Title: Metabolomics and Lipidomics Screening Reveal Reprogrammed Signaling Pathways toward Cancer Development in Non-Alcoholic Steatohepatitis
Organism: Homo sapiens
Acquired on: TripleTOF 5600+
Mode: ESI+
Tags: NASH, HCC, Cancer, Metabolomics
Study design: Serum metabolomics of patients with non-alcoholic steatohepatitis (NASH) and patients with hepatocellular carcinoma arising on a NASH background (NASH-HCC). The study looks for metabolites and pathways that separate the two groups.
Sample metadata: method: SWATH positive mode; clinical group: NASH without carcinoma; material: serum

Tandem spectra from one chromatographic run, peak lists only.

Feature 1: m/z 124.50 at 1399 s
72.0818,999
122.0994,911
108.0818,857
118.0720,693
106.0655,523
120.0457,417
79.0559,394
81.0696,371
122.0598,350
60.0487,320
120.0819,313
55.0548,307
92.0527,302
67.0555,286
93.0576,276
86.0643,234
91.0574,213
65.0381,204
115.0606,204
113.1089,201
109.0134,197
103.0519,192

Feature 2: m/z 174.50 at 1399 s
158.1515,999
161.1345,706
95.0859,449
158.0972,399
133.1004,348
135.1140,258
149.0316,250
69.0688,225
119.0847,225
55.0535,224
81.0691,215
164.1536,202
121.1011,174
67.0546,169
79.0526,168
163.0445,161
155.1084,157
91.0521,151
137.1336,147
59.0462,146
102.0903,144
130.0609,144

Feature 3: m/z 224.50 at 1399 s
207.1768,999
189.1645,901
161.1307,775
81.0718,737
197.1932,660
93.0699,532
95.0859,519
123.1172,477
133.1019,471
67.0549,469
69.0695,408
149.0244,375
83.0866,337
119.0850,334
205.1585,322
121.1026,314
109.1006,300
137.1346,288
175.1480,269
105.0735,252
147.1169,248
177.0545,245

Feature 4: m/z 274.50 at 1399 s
263.2342,999
245.2249,630
81.0681,524
95.0841,438
264.2394,395
149.0216,364
123.1154,264
133.1008,230
137.1300,221
135.1144,219
83.0844,213
109.1002,213
67.0543,203
161.1320,196
97.0989,176
165.1234,172
151.1087,170
69.0694,157
121.0990,153
163.1449,152
175.1534,151
251.1976,150

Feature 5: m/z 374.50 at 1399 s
341.3074,999
342.3120,543
267.2729,520
281.2519,274
371.2274,225
365.3087,178
360.3270,177
95.0860,172
285.2777,158
123.1218,130
57.0712,124
359.3124,111
137.1369,109
99.1159,105
71.0869,99
359.3412,88
343.3173,86
109.1048,74
85.1002,65
193.1999,65

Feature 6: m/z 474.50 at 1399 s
459.3806,999
441.3691,485
458.3756,395
119.0900,101
461.3829,99
236.2179,71

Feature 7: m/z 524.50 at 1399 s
503.4142,999
505.4191,488
501.3986,413
502.3994,292
279.2286,216
521.4216,197
519.3948,196
520.4109,147
485.4026,142
237.1782,99
506.4310,97
504.4055,97
391.3614,85
334.2821,79
187.1435,59

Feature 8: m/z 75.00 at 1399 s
59.0550,999
60.0443,598
61.0430,447
57.0489,297
65.0396,176
69.0442,127
67.0548,71
55.0522,49

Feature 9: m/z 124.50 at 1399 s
108.0829,999
93.0577,795
109.0123,786
67.0551,671
77.0389,574
122.0588,572
72.0830,526
79.0555,520
122.0973,420
104.0501,418
60.0505,400
83.0845,375
107.0714,353
59.0499,318
120.0858,299
91.0536,296
73.0766,292
110.0702,287
109.0786,286
55.0530,280
65.0373,275
58.0621,261

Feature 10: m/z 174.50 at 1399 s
158.1515,999
165.1223,662
135.1142,644
161.1344,600
81.0676,411
159.1515,397
159.1016,375
95.0833,366
123.1176,351
119.0842,346
79.0549,299
107.0837,285
55.0531,280
158.0981,250
109.1034,248
105.0714,244
97.0995,235
93.0682,211
111.1128,207
69.0685,199
121.1029,196
67.0497,196

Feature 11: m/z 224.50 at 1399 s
207.1763,999
189.1625,899
197.1884,586
95.0847,458
159.1169,409
135.1158,380
163.1482,368
133.0995,332
81.0695,330
109.0989,315
55.0543,262
91.0525,262
121.0976,258
147.1189,254
187.1531,251
123.1176,247
67.0530,247
107.0805,230
105.0698,227
153.0889,224
205.1602,224
119.0852,214

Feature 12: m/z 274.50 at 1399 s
263.2384,999
245.2273,751
149.0242,628
95.0858,559
67.0543,467
81.0694,383
255.1355,282
133.1048,269
251.1994,250
217.1942,243
161.1338,235
135.1195,232
264.2426,222
97.0998,210
195.1264,199
109.1017,193
123.1214,190
155.1453,179
137.1331,176
207.1735,176
179.1440,174
57.0697,171

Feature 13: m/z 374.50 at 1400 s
341.3107,999
267.2675,232
268.2736,154
359.3232,143
57.0709,108
342.3135,105
81.0707,102
249.2596,90
285.2712,64
121.1003,62
97.1076,56
95.0893,55

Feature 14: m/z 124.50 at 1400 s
122.0941,999
107.0593,429
72.0816,334
121.0869,304
110.0659,292
108.0757,289
106.0670,237
59.0488,214
73.0643,198
109.0739,192
60.0475,180
80.0488,165
79.0522,164
78.0434,163
77.0359,162
120.0396,151
91.0519,110
61.0538,108
110.1028,97
109.0149,96
95.0851,90
94.0497,89

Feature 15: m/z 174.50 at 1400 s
158.1505,999
95.0868,512
149.0244,483
135.1157,482
161.1317,481
81.0701,454
152.0750,399
133.1033,396
170.0922,374
93.0693,312
150.1190,307
152.1452,268
91.0549,259
135.0953,251
55.0549,242
172.1001,235
116.0477,233
79.0534,225
147.1138,218
69.0704,210
132.0793,207
92.0594,206

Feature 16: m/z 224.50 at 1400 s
207.1766,999
189.1627,410
197.1933,348
149.0947,319
67.0521,284
95.0825,266
81.0694,245
205.1577,230
161.1352,220
123.1152,207
69.0718,186
109.0973,182
93.0684,180
107.0856,167
149.0224,166
179.1507,165
97.1023,158
137.0973,145
206.1533,141
123.0773,137
190.1687,137
83.0821,135

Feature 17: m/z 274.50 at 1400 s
263.2367,999
245.2279,396
149.0248,350
67.0545,319
81.0707,295
95.0864,279
69.0705,220
109.1028,187
161.1332,182
207.1770,170
246.2296,159
83.0876,158
123.1180,150
133.1033,146
135.1189,142
121.1012,139
221.2334,138
97.1018,133
107.0872,131
179.1410,124
141.1293,121
149.1354,118

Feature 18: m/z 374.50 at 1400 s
341.3075,999
267.2723,508
342.3127,425
359.3212,398
363.3014,303
123.1113,200
343.3123,184
57.0695,159
81.0699,153
360.3175,152
109.1035,146
356.2828,112
83.0868,82
95.0824,77
127.1542,67
85.0996,55
71.0836,51

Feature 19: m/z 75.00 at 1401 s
59.0509,999
60.0446,898
70.0662,264
61.0495,163
60.0802,162
58.0313,159
55.0539,155
53.0363,77
51.0235,75
72.0801,59
70.0492,58
69.0411,58
61.0274,54

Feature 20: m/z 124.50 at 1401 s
122.0963,999
73.0662,900
108.0797,880
79.0523,848
106.0583,759
121.0848,695
65.0395,683
59.0484,613
77.0377,607
120.0744,462
116.0521,454
72.0818,360
114.0926,337
109.0784,330
60.0426,328
103.0549,321
93.0614,305
80.0462,285
110.0591,222
92.0500,202
78.0336,186
69.0681,175

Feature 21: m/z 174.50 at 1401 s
158.1555,999
161.1326,454
121.0980,364
158.0981,274
152.1478,269
135.1141,237
172.1094,234
83.0854,233
117.0633,194
67.0524,188
55.0565,171
91.0555,171
93.0735,160
136.1112,148
162.1340,147
119.0885,139
79.0537,137
168.0705,132
163.1225,130
159.1564,129
159.0922,129
69.0738,128

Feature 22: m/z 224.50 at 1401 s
207.1707,999
189.1623,854
81.0694,750
197.1906,699
67.0528,607
79.0521,497
107.0870,484
93.0672,436
121.1002,432
205.1595,346
161.1318,345
95.0852,325
97.0980,297
148.1067,292
145.0905,289
149.0204,277
83.0833,276
167.1088,271
135.1099,262
91.0521,260
151.1043,258
119.0836,247

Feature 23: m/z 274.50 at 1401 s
263.2403,999
149.0223,926
251.2008,784
67.0540,630
245.2294,604
95.0860,548
81.0726,485
135.1175,394
83.0873,377
233.1998,334
149.1304,325
264.2430,299
109.1034,297
121.1090,294
252.2056,290
147.1170,290
133.1023,265
93.0721,260
69.0706,245
195.1396,231
145.0999,222
246.2301,215

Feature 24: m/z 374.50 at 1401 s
341.3064,999
267.2655,637
342.3205,279
268.2659,245
109.0980,79
95.0785,73
195.1324,70
71.0861,63
249.2677,59
81.0690,45

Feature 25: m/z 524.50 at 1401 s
505.4229,999
503.4105,787
519.4174,492
506.4258,361
521.4175,246
520.3917,183
520.4368,183
507.4408,181
245.2118,168
501.3843,120
493.4160,119
95.0866,78
502.4125,60
377.2678,52
347.2983,50
251.2077,42
223.1721,40

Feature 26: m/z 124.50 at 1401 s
122.0955,999
77.0392,496
107.0806,488
121.0904,370
93.0562,363
108.0790,333
106.0646,310
108.0440,294
72.0801,289
69.0700,282
67.0510,276
73.0614,275
109.0746,273
79.0548,267
51.0224,229
68.0462,216
55.0534,196
65.0378,182
53.0387,179
81.0690,169
120.0815,164
115.0563,160

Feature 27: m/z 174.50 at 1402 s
158.1554,999
161.1304,458
162.1364,404
95.0873,338
135.1120,335
107.0827,299
149.0252,265
159.1065,236
94.0659,222
119.0898,204
155.0750,196
133.1055,183
146.0976,173
130.0669,163
69.0704,156
55.0556,150
170.1022,149
105.0695,147
123.0847,144
77.0381,139
81.0708,130
80.0600,128

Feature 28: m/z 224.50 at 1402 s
207.1735,999
67.0534,860
189.1646,772
81.0700,654
95.0836,649
123.1214,590
121.1003,488
205.1628,464
149.1312,434
147.1110,428
109.1015,402
93.0700,385
167.0979,379
141.0887,348
135.1146,343
105.0692,319
149.0946,305
137.0966,277
197.1905,270
163.1485,264
119.0839,257
133.0986,256

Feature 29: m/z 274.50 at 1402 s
263.2358,999
251.2035,991
95.0856,819
81.0706,814
67.0555,784
245.2265,624
121.0998,577
149.0246,432
79.0541,414
109.1011,388
252.2107,387
149.1351,376
107.0878,357
69.0710,334
97.1031,286
147.1180,253
137.1326,244
264.2445,236
181.1232,232
219.2257,201
246.2326,199
135.1184,190

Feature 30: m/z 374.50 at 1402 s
341.3021,999
267.2699,368
361.2659,113
342.3081,110
149.0190,109
89.0587,56

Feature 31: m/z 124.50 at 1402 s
122.0970,999
108.0805,470
107.0750,441
91.0547,407
77.0392,398
51.0233,377
106.0630,360
65.0396,345
59.0472,308
92.0518,288
93.0570,242
79.0548,224
69.0690,209
78.0266,200
109.0140,183
83.0772,182
121.0814,166
121.1029,166
109.0729,156
57.0738,150
72.0782,150
93.0728,144

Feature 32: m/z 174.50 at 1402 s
158.1564,999
95.0869,639
133.1010,497
102.0910,400
67.0551,366
152.1461,361
161.1353,351
135.1199,340
130.0669,313
137.1321,302
117.0739,279
123.0770,266
158.0944,259
149.0251,251
81.0685,248
105.0670,245
161.1060,239
163.1450,218
146.0834,207
55.0539,205
77.0377,195
157.0863,194

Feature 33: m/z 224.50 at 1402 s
207.1765,999
67.0537,650
81.0677,477
95.0840,417
93.0690,346
189.1641,302
137.1344,284
149.0167,280
205.1511,264
133.1039,253
109.1015,241
181.1297,233
79.0536,216
121.1013,216
163.1542,205
123.1153,205
119.0852,202
180.1447,184
147.1217,181
135.1171,175
55.0547,155
161.1337,146

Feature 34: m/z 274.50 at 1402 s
149.0207,999
263.2382,863
251.2016,841
81.0698,789
95.0863,571
67.0531,532
135.1116,463
252.2063,437
245.2244,400
109.1033,363
167.1020,341
93.0708,336
161.1319,310
219.2066,286
57.0698,278
163.1475,274
133.1001,270
121.1003,269
195.1374,257
69.0703,255
189.1682,252
83.0871,251

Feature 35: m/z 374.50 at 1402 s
341.3053,999
267.2738,660
359.3216,340
285.2844,277
342.3024,250
97.1021,117
360.3204,113
109.0987,93
71.0842,88
85.0994,82
363.2940,57
193.1620,41

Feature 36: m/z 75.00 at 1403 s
60.0460,999
59.0553,672
61.0416,382
69.0456,226
72.0777,185
70.0549,182
51.0232,156
53.0392,119
68.0506,90
56.0484,81
52.0275,78

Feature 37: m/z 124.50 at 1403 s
122.0969,999
79.0574,758
108.0802,592
106.0659,586
109.0106,567
81.0749,510
109.0772,485
107.0757,453
93.0589,398
121.0919,369
73.0645,353
65.0395,334
78.0340,273
77.0377,227
51.0254,203
91.0525,198
92.0515,198
67.0547,168
115.0545,166
58.0629,156
83.0475,141
74.0705,133

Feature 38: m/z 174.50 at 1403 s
158.1540,999
161.1313,579
93.0697,438
67.0529,387
160.1134,381
149.0242,350
107.0843,346
153.1486,331
55.0538,325
146.1022,323
132.0825,308
119.0833,276
135.1120,272
69.0677,225
156.0820,209
151.1203,205
79.0523,195
134.1049,194
83.0871,183
137.1320,178
171.1412,175
157.0840,168

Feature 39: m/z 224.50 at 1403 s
67.0526,999
207.1836,686
81.0689,681
95.0825,658
121.1004,651
189.1649,611
123.1151,583
161.1369,544
197.1847,506
135.1197,458
149.1329,401
133.1072,380
149.0955,300
93.0665,286
208.1794,284
205.1575,282
181.1228,266
91.0532,251
163.1141,250
137.1393,229
191.1789,226
179.1527,219

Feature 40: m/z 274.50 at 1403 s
251.1979,999
95.0848,537
81.0687,511
67.0539,492
149.0211,460
245.2294,418
263.2360,369
179.1366,310
135.1167,251
69.0688,224
147.1166,208
121.0989,201
165.1274,199
109.0996,191
55.0538,189
252.2052,186
123.1168,184
133.1015,173
233.1855,169
264.2326,162
137.1348,155
83.0847,151

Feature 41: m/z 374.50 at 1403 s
341.3078,999
95.0899,299
342.3121,225
285.2857,165
370.3300,141
363.3290,93
360.3151,92
109.1024,76
81.0724,66
57.0733,55

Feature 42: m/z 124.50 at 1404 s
122.0974,999
109.0807,380
72.0805,378
108.0847,361
120.0778,310
73.0653,297
78.0341,266
65.0387,255
121.0824,210
114.0929,203
60.0443,197
108.0529,196
55.0534,188
93.0577,183
103.0490,176
109.0119,164
81.0702,158
100.0817,157
67.0546,156
91.0567,150
59.0532,146
121.0936,139

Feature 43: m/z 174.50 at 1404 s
158.1554,999
161.1327,640
135.1183,314
133.0988,217
168.0860,210
131.0677,184
93.0681,156
81.0695,155
169.0747,152
164.1426,137
156.0892,135
119.0866,128
137.1333,126
136.1160,125
95.0848,114
153.1342,111
102.0934,109
149.0289,98
121.0987,98
91.0546,95
65.0385,87
146.0940,86

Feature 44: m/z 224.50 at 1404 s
189.1624,999
81.0694,738
67.0531,634
95.0836,551
149.1328,497
207.1754,463
147.1161,390
149.0246,366
93.0713,321
195.1293,299
119.0844,292
107.0868,289
215.1832,268
123.1165,262
79.0523,248
163.1137,232
205.1634,230
109.1007,224
208.1793,215
162.1332,205
121.0997,201
135.1164,200

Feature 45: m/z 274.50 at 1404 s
251.2006,999
263.2365,702
149.0237,666
81.0704,569
95.0856,362
163.1097,339
67.0562,312
161.1362,295
245.2282,282
264.2438,270
135.1172,256
121.1006,227
137.1326,218
133.1015,207
123.1152,206
179.1404,204
215.1856,196
109.1012,188
93.0699,174
252.2043,169
119.0865,167
57.0711,162

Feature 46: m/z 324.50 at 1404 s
281.2492,999
310.3295,699
155.1485,495
309.2734,462
263.2446,426
321.2864,353
179.1476,351
313.2473,349
97.1007,262
71.0827,251
57.0715,249
155.1030,245
85.1054,242
147.1148,239
285.2850,222
123.1163,220
121.1035,219
109.0990,207
81.0720,177
57.0351,149
55.0560,146

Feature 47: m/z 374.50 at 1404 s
341.3044,999
267.2746,374
359.3086,216
342.3040,191
57.0663,78
67.0559,56
363.2894,43

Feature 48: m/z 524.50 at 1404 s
503.4139,999
505.4322,959
504.4112,750
519.4088,671
521.4177,592
495.4023,491
501.3899,249
506.4272,249
501.4184,247
347.2924,207
223.1761,165
469.4221,160
281.2303,123
275.1979,61
139.1178,43

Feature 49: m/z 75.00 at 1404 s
60.0438,999
59.0566,950
61.0399,348
70.0631,221
56.0496,91
53.0379,89
72.0836,69
51.0241,58
60.0797,47

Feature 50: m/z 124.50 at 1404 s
122.0932,999
73.0662,484
106.0655,439
60.0448,316
77.0385,311
93.0547,308
108.0794,278
72.0807,256
65.0382,243
121.0746,232
59.0503,204
58.0290,190
79.0449,188
92.0581,186
66.0443,172
105.0392,164
100.0722,159
115.0804,151
110.0583,150
86.0587,148
109.0786,147
55.0539,144

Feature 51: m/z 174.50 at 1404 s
158.1529,999
163.1231,730
161.1307,598
91.0544,295
135.1107,273
117.0533,240
95.0860,229
150.1301,211
143.0790,206
170.0918,194
151.1172,181
55.0513,175
81.0663,167
162.1368,157
107.0816,155
67.0547,152
132.0810,142
133.1062,142
93.0701,131
73.0636,127
159.1595,124
149.0226,121

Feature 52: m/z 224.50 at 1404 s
207.1748,999
81.0709,691
95.0837,660
121.0985,627
67.0537,570
163.1449,500
161.1339,496
215.1778,466
205.1531,456
119.0841,389
189.1608,368
195.1332,346
93.0670,326
137.1297,313
107.0853,295
135.1177,289
163.1075,249
181.1225,239
179.1778,236
165.1573,227
197.1627,225
149.0192,218

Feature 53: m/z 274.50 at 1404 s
251.2015,999
149.0250,621
181.1221,404
81.0723,356
263.2400,309
67.0550,302
245.2290,288
149.1334,280
123.1215,269
121.1024,268
95.0849,250
137.1355,237
135.1180,199
209.1567,188
55.0543,180
119.0877,165
79.0567,164
107.0892,163
93.0691,158
215.1802,154
225.1840,148
219.2128,146

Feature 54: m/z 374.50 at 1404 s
341.3031,999
342.2998,661
371.2868,276
267.2624,264
359.3152,203
111.1178,151
149.0222,131
97.1021,106
57.0698,81
95.0879,70
71.0883,61
268.2794,59

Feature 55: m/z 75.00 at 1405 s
59.0569,999
60.0450,871
69.0439,253
53.0392,242
61.0404,237
70.0639,150
58.0312,116
50.0153,107
72.0824,43
65.0407,41

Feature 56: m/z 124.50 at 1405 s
122.0935,999
108.0764,726
109.0159,686
93.0555,436
73.0642,420
106.0636,402
100.0765,309
65.0379,299
72.0798,297
107.0691,296
77.0377,271
109.0768,258
120.0848,248
103.0544,230
92.0492,197
67.0496,185
117.0766,177
97.0729,161
59.0480,158
91.0548,157
66.0419,150
114.0872,131

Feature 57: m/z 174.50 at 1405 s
158.1553,999
161.1322,317
158.0977,290
170.0975,249
152.1477,236
119.0898,231
137.1273,203
149.0247,199
165.1283,196
93.0673,185
133.1067,177
79.0570,154
163.1078,147
95.0884,131
81.0692,121
157.1186,108
171.1010,100
135.1034,89
55.0559,86
124.0883,85
123.0866,85
107.0860,79

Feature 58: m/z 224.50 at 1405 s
95.0867,999
81.0700,985
163.1166,786
109.1006,722
189.1670,721
179.1340,696
181.1198,639
67.0544,584
159.1163,450
207.1732,445
145.0983,430
135.1177,387
205.1551,375
93.0711,368
161.1314,363
79.0549,360
133.1019,355
149.1353,348
173.1413,344
205.2093,339
55.0533,318
123.1122,289

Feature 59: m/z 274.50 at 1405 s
251.2014,999
149.0238,751
95.0856,679
263.2381,571
67.0544,492
81.0708,491
135.1170,409
245.2283,390
137.1345,309
252.2089,290
167.1103,274
121.1009,258
149.1353,251
261.2168,236
69.0713,207
109.1000,199
133.1042,186
123.1162,178
185.1253,178
141.1272,172
155.1434,164
191.1715,161

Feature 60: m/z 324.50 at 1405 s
281.2482,999
267.2742,810
263.2462,729
291.1854,507
265.1659,484
255.2299,475
81.0689,361
55.0529,294
97.0985,293
69.0645,247
57.0703,226
125.1287,222
282.2472,166
279.2280,166
95.0837,97

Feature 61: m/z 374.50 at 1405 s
341.3051,999
342.3025,541
267.2581,319
343.3013,120

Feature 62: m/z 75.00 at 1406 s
69.0424,999
60.0453,880
59.0491,511
65.0354,257
53.0381,185
70.0669,107
56.0507,95
73.0617,54
61.0428,50
58.0657,49
54.0360,47

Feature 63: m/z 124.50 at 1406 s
122.0958,999
109.0102,795
114.0896,659
106.0652,639
121.0898,587
91.0557,564
59.0482,519
67.0538,485
119.0684,461
93.0592,459
73.0650,434
108.0798,351
107.0828,349
72.0787,335
77.0376,296
65.0388,250
79.0547,249
53.0391,246
118.0688,243
60.0429,240
113.0984,238
61.0329,175
